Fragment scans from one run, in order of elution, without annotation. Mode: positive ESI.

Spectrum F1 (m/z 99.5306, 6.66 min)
strong (>30%): 88.0196 89.0185 98.0043

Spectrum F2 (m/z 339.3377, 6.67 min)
strong (>30%): 115.0900 125.0551 131.0824 133.1116 153.0282 153.1339 226.1055 279.2457 291.1477 298.7104 300.8274 328.7149 339.3388
medium (5-30%): 145.0985 187.0791 265.2561 267.2540 280.1102 283.2668 301.1447 321.3099 337.3207

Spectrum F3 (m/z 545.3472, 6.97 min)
strong (>30%): 329.2111 545.3450
medium (5-30%): 119.0874 144.1114 203.1135 233.1527 249.1521 286.1861 301.2274 330.2132 331.2203 337.1936 343.2222 344.2323 355.2692 367.2842 371.2266 372.2238 387.2538 431.8598 497.8264 529.9940

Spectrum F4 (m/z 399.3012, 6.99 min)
strong (>30%): 339.2674 340.2673 399.3060
medium (5-30%): 83.0208 107.0843 121.0172 135.1171 157.1032 199.0252 200.0869 201.1598 207.1766 230.1232 231.2043 233.0733 237.1675 343.2031 356.2680 358.1995 380.3492 397.1923 397.2962

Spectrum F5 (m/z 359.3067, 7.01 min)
strong (>30%): 163.1500 219.1732 299.2728 359.3076
medium (5-30%): 105.0692 107.0856 117.0567 121.0696 123.1182 131.0904 137.1338 147.1165 177.1649 189.1674 203.1780 217.1980 235.1842 243.2094 273.1788 316.2995 342.2882 357.2976

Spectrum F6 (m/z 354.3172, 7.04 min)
strong (>30%): 99.0606 151.0420 247.2471 331.3035 332.2996 333.3041 352.3487 354.3172
medium (5-30%): 95.0854 175.1467 193.1615 213.0927 239.0935 287.3057 295.2751 301.0230 312.1730 314.2419 331.3492 335.2196 335.2961 351.3232

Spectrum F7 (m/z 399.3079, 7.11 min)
strong (>30%): 399.3084
medium (5-30%): 85.0985 93.0701 95.0892 96.0903 106.0699 111.0789 114.0893 129.1045 141.0953 155.1723 174.1324 180.0962 247.2406 289.1568 317.2552 336.2904 340.1919 366.3186 374.9458 383.3074 397.2145

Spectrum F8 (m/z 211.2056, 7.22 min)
strong (>30%): 83.0838 85.1001 97.9919 109.0742 109.1033 111.1186 113.1291 120.0801 127.1218 135.1002 137.1182 139.0948 149.1296 151.1125 170.0946 195.1279 211.2041
medium (5-30%): 186.1791 200.8910

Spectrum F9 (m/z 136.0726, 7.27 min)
strong (>30%): 136.0744
medium (5-30%): 94.0667

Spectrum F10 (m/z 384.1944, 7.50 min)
strong (>30%): 384.1958
medium (5-30%): 272.0656 382.3865
weak (<5%): 93.0742 99.1214 113.0556 118.0889 144.9834 171.0872 173.0903 174.0175 227.0509 273.0648 309.6740 319.1499 319.2742 320.3266 322.2903 338.3378 339.3353 355.1859 381.3919

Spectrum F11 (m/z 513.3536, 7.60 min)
strong (>30%): 397.2727 439.2815 455.3099 513.3528
medium (5-30%): 110.0667 115.0854 177.1125 217.0669 223.0272 234.1453 245.2255 249.1452 289.1352 371.2212 372.2165 398.2739 411.2973 451.3257 456.3141 457.2922 496.3409 511.3307

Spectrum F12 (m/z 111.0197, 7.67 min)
strong (>30%): 88.0045 98.0100 99.8809 106.0190 109.0185

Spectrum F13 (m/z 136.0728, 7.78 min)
strong (>30%): 136.0708
medium (5-30%): 95.0638 110.0793
weak (<5%): 84.0707 106.0144

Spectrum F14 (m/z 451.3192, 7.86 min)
strong (>30%): 90.9762 98.9868 113.1317 141.1287 163.1516 168.1406 191.1454 193.1204 250.1792 275.1771 283.2635 336.2742 381.3686 390.1624 391.2745 397.3583 405.2721 419.3529 435.3110 449.3363 449.3678 451.3147

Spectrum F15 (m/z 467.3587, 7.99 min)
strong (>30%): 407.3306 408.3333
medium (5-30%): 137.0694 142.0746 155.0558 177.1096 181.1515 203.0186 217.1017 235.0981 239.2407 269.1967 299.2762 325.3194 341.1641 427.3282 429.3609 431.3445 451.3418 465.3190 465.4754 467.3609

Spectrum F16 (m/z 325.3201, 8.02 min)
strong (>30%): 265.2525 283.2639 325.3219
medium (5-30%): 83.0513 108.0882 111.1167 121.0999 139.1630 151.1518 157.1250 165.1603 171.1414 177.1679 180.0962 215.8849 265.2967 282.1325 284.2953 303.1272 304.6868 323.1430 323.3039

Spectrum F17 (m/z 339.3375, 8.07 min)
strong (>30%): 97.1000 107.0862 111.1128 153.1608 158.9601 161.1029 162.9859 175.1181 175.1497 203.1412 237.2223 239.1831 246.9288 257.2506 283.2331 284.2880 292.2679 296.3232 321.1599 322.3090 337.2400 339.3419

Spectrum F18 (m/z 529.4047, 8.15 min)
strong (>30%): 529.4058
medium (5-30%): 91.0538 101.0626 186.0982 187.1493 231.0948 231.2006 238.0955 255.1054 273.1225 312.2961 313.1399 325.1264 332.2886 337.1043 345.3011 395.2402 406.3568 485.3668 526.3589 527.3264 527.3730

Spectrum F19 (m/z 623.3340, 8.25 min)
strong (>30%): 623.3347
medium (5-30%): 89.0615 125.0593 145.1270 178.1382 210.0997 220.1803 271.1222 283.9126 355.2287 356.1511 413.2921 437.1961 458.2797 467.2311 496.2466 516.4131 608.3901 615.7189 620.7314 621.3943 621.5590

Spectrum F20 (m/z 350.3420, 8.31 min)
strong (>30%): 350.3417
medium (5-30%): 92.9801 95.0796 127.0817 133.0906 154.1562 171.0584 193.1892 211.1886 212.1998 222.1907 223.1906 230.1407 232.1508 262.2520 294.0717 303.2106 303.2960 303.7960 308.3407 321.3090 333.3296

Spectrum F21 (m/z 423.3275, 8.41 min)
strong (>30%): 423.3264
medium (5-30%): 110.1097 113.0604 144.9937 147.1178 153.0632 170.9959 173.0127 199.0121 229.1992 277.2901 286.1430 292.2422 341.2004 350.3426 359.2136 376.3257 378.3714 385.2202 395.2259 397.2326 407.3854

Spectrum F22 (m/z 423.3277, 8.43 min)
strong (>30%): 423.3275
medium (5-30%): 93.0731 107.9674 109.1032 135.1180 151.1413 153.0529 158.9965 171.0522 178.1689 199.0294 201.1669 205.2013 241.1879 243.0905 266.1876 345.3267 361.2111 376.3235 377.2292 400.2365 401.2586

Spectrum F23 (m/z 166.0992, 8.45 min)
strong (>30%): 124.0882 166.0998
medium (5-30%): 125.0701 125.0882
weak (<5%): 82.0226 154.1332

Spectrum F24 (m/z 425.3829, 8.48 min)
strong (>30%): 105.0764 149.1317 173.0868 180.1385 203.1819 205.1980 212.1675 229.2033 377.2448 407.3745 423.3238 425.3787
medium (5-30%): 93.0713 156.9850 159.1171 161.1357 182.0301 183.1288 219.1807 270.2321 293.1076 341.2054

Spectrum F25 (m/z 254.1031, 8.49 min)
strong (>30%): 116.9757 170.9225 172.1004 184.1014 211.1031 235.2141 254.1001
medium (5-30%): 83.0831 91.0208 95.0148 139.9869 166.1425 173.1025 185.1198 195.0835 203.0100 219.1836 239.1531

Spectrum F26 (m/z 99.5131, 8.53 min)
strong (>30%): 99.5132
medium (5-30%): 78.7766

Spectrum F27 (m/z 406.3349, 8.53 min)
strong (>30%): 406.3395
medium (5-30%): 83.0217 96.9571 111.0806 152.0451 191.1770 206.1528 221.1783 229.2068 246.8693 250.1791 251.1769 278.2496 333.3196 339.1672 350.3114 360.3246 361.3354 364.9250 385.2276 404.2595 404.3657

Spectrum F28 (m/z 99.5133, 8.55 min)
strong (>30%): 97.0100 98.0034 99.5131

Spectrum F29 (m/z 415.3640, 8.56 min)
strong (>30%): 109.1062 133.1063 341.3166 369.3673 413.3179 415.3649
medium (5-30%): 135.1163 168.0861 171.1206 190.9079 213.1684 219.2107 230.2104 239.1801 252.0034 260.2538 261.0787 261.2619 301.1379 322.3230 349.9918 397.3414

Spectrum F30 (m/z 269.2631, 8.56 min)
strong (>30%): 151.1542 186.1042 207.9295 269.2598
medium (5-30%): 179.0892 181.0314 211.1239 226.1470
weak (<5%): 88.1102 110.9676 237.7524

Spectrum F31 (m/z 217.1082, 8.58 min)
strong (>30%): 217.1063
medium (5-30%): 80.9476 121.0729 133.9306 147.1208 159.0894 171.0992 175.1198 177.1251 203.1402
weak (<5%): 181.9495

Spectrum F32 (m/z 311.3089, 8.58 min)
strong (>30%): 113.1201 116.1064 135.0408 149.0200 157.1270 161.0999 181.1191 183.0211 195.0806 237.1817 243.9410 252.0309 260.2978 309.2992 311.3065
medium (5-30%): 97.0998 170.1565 210.2257 250.8676 265.2513 265.8410 267.1425

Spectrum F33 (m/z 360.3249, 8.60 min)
strong (>30%): 360.3286
medium (5-30%): 129.1028 130.0647 138.8917 151.0816 161.1335 163.0844 184.1430 184.8911 184.9127 219.1729 224.0743 260.0905 278.0245 302.1486 316.0855 318.1673 324.8156 343.2070 345.2468 356.7825 358.3125

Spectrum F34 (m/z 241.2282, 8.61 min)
strong (>30%): 85.0970 111.1213 198.1036 241.2280
medium (5-30%): 181.0909 184.0863 184.1997 198.0588 198.2302 224.1933 225.1291 238.9406
weak (<5%): 179.8409

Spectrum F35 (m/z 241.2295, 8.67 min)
strong (>30%): 75.0533 98.0005 126.1315 135.0988 140.1459 156.0685 184.8886 198.2242 223.1351
medium (5-30%): 75.8806

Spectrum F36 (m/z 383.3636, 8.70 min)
strong (>30%): 338.3458 339.3459
medium (5-30%): 85.1008 95.0827 109.0976 141.1194 180.1743 207.2166 225.2214 226.2095 236.2376 243.1043 251.2341 278.2996 293.0130 320.3265 321.3352 322.3141 338.3909 349.2108 367.1843 381.3870

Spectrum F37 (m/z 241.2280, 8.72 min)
strong (>30%): 90.9763 118.9700 139.0768 148.0785 241.2267
medium (5-30%): 99.1155 169.9632 192.0335 198.2182 200.1094
weak (<5%): 134.9022 150.8763

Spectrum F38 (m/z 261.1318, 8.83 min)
strong (>30%): 261.1320
medium (5-30%): 91.9822 198.0419 201.1400 235.1478 243.0887 251.9134
weak (<5%): 162.1748 235.7763 239.8540 245.1513

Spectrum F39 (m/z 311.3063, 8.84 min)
strong (>30%): 85.1025 107.9645 152.1169 161.0980 194.9483 195.2177 217.0469 227.0930 242.8563 252.8880 270.1479 271.2764 311.3079
medium (5-30%): 135.0384 173.1662 181.0586 221.0369 226.9552 254.0876 267.1726 309.1601 309.2895

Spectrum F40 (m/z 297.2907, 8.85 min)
strong (>30%): 297.2928
medium (5-30%): 83.0878 139.9903 143.1174 153.0748 184.8940 185.1181 194.0389 216.1252 251.0480 254.1352 254.2850 255.1218 256.9192 281.1758 281.2725
weak (<5%): 121.1090

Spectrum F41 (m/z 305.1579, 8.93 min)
strong (>30%): 305.1573
medium (5-30%): 82.9410 90.9724 147.1219 184.8935 185.1315 190.0137 194.1468 209.1557 212.2349 218.9196 226.0993 245.9987 252.8847 266.1044 281.1591 289.0986 303.1454 303.1970
weak (<5%): 237.1091 274.9068 277.2920

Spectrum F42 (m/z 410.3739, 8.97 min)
strong (>30%): 348.3268 377.3258 410.3717
medium (5-30%): 95.0827 100.0816 123.1170 195.1230 216.9241 224.0886 230.0896 236.2126 258.8440 295.2048 334.3142 338.3472 339.3410 349.3298 351.3496 359.2983 369.3736 376.3200 395.3827

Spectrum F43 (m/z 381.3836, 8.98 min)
strong (>30%): 194.0552 338.3446 379.3692 381.3862
medium (5-30%): 95.0855 97.0989 107.9656 125.1304 149.1301 162.0505 184.1668 195.2118 208.2048 237.1945 251.2430 264.2812 268.8484 277.2950 303.3146 311.3133 337.1921 337.8240

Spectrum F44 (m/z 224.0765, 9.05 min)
strong (>30%): 125.0620 138.0589 143.9657 152.0471 155.9145 165.1663 176.9916 177.1053 184.9832 207.1368 224.0786
medium (5-30%): 158.9605 196.0162 216.2367

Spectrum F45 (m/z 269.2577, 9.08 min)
strong (>30%): 97.1023 135.0025 165.0121 172.0946 197.1691 223.9720 262.7670 269.2559
medium (5-30%): 132.9826 135.0518 169.0384 184.8902 195.1142 200.8376 226.2421 253.1590

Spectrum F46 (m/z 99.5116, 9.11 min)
strong (>30%): 88.0043 97.0085

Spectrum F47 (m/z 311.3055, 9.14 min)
strong (>30%): 311.3089
medium (5-30%): 102.0663 135.0448 157.0763 161.0999 185.1607 204.1420 205.1090 220.8972 226.0149 226.9533 239.2193 252.0909 255.2479 266.2852 270.3004 293.2297 298.1252 309.1345
weak (<5%): 185.0011 269.1642

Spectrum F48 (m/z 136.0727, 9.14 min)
strong (>30%): 136.0728
medium (5-30%): 93.0586
weak (<5%): 77.8920

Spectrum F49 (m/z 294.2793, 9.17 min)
strong (>30%): 95.0872 226.9491 235.1317 266.1879 277.2414 294.2769
medium (5-30%): 90.9759 131.0887 152.0428 155.0534 158.9667 227.9469 229.7997 253.1369 278.1161

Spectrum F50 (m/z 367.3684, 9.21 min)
strong (>30%): 97.1005 184.8884 233.2267 237.1787 254.8701 281.2615 367.3670
medium (5-30%): 113.1335 143.1169 175.9553 272.0849 297.1340 301.1296 303.2344 321.3121 322.3714 324.2948 331.0715 351.3265 365.1588 365.3538 365.3944

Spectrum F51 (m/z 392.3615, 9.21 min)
strong (>30%): 120.9905 325.0650 392.3657
medium (5-30%): 97.1005 98.0939 123.0902 123.1209 158.9629 168.1169 172.8779 175.1123 224.0792 235.1317 251.0503 268.1181 271.1772 279.1582 360.1083 374.2607 375.3367 376.2249 376.3252

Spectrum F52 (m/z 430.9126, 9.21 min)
strong (>30%): 158.9653 161.0217 204.9325 226.9521 362.8601 374.1184
medium (5-30%): 92.9800 155.0559 172.0998 184.8848 213.0112 226.9331 226.9963 254.0994 258.1083 294.9344 300.1540 300.8123 315.9462 323.1393 415.1970 429.3102

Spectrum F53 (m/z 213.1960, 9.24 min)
strong (>30%): 87.0538 120.0803 130.0890 145.0380 153.0964 169.0874 169.1263 170.0947 210.8260 213.1978

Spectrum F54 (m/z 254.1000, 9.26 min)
strong (>30%): 124.0472 129.0977 137.0694 140.0463 172.0954 184.8875 214.1153 231.0310 239.1481 254.0992
medium (5-30%): 170.0921 235.1714

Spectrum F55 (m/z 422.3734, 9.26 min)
strong (>30%): 80.9484 150.0319 171.1361 216.9319 218.9207 220.1709 223.1249 226.1285 226.9475 282.1759 284.8204 315.2928 333.3218 350.3413 357.1640 375.2961 376.3203 387.3740 393.3329 405.2950 420.2723 422.3742

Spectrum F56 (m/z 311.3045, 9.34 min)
strong (>30%): 87.9763 101.0704 112.0449 169.1936 184.8876 245.1660 246.8937 251.1039 255.0035 263.8866 274.1384 309.1276 311.3078
medium (5-30%): 185.1715 225.1639 226.9500 242.2176 251.2614 255.2893 267.1457 309.1660 309.2768

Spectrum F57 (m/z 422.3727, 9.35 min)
strong (>30%): 111.1187 123.1145 146.9816 150.9747 153.1579 156.9855 159.0473 201.0180 231.2063 240.0103 257.0649 294.9413 322.3429 350.3434 365.3679 376.3210 378.2677 378.4018 379.3783 419.6978 422.3697 422.3748

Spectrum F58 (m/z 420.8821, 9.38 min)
strong (>30%): 149.0243 158.9664 171.1413 184.8930 185.8892 207.1786 216.9295 218.9218 226.9490 233.9139 321.1482 323.3539 349.3394 350.1872 353.0541 375.1999 376.3240 377.3287 380.4091 418.3548 419.1685 419.2207

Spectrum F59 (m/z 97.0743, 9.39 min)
strong (>30%): 97.0761
medium (5-30%): 97.0927

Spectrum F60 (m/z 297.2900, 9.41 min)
strong (>30%): 297.2889
medium (5-30%): 87.0389 90.9741 124.0472 155.0930 170.1881 171.1466 175.0913 176.0951 182.8950 183.0404 184.8903 197.1357 197.1692 224.0763 226.1345 238.1566 252.8795 253.8998 256.1159 257.1574 281.1449

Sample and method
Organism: Homo sapiens
MS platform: maXis
Preparation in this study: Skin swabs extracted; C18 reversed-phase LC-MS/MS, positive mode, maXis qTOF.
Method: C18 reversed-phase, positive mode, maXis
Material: skin swab
Project: Skin of the Hadza - C18-LC-MS/MS Positive Polarity
Accession: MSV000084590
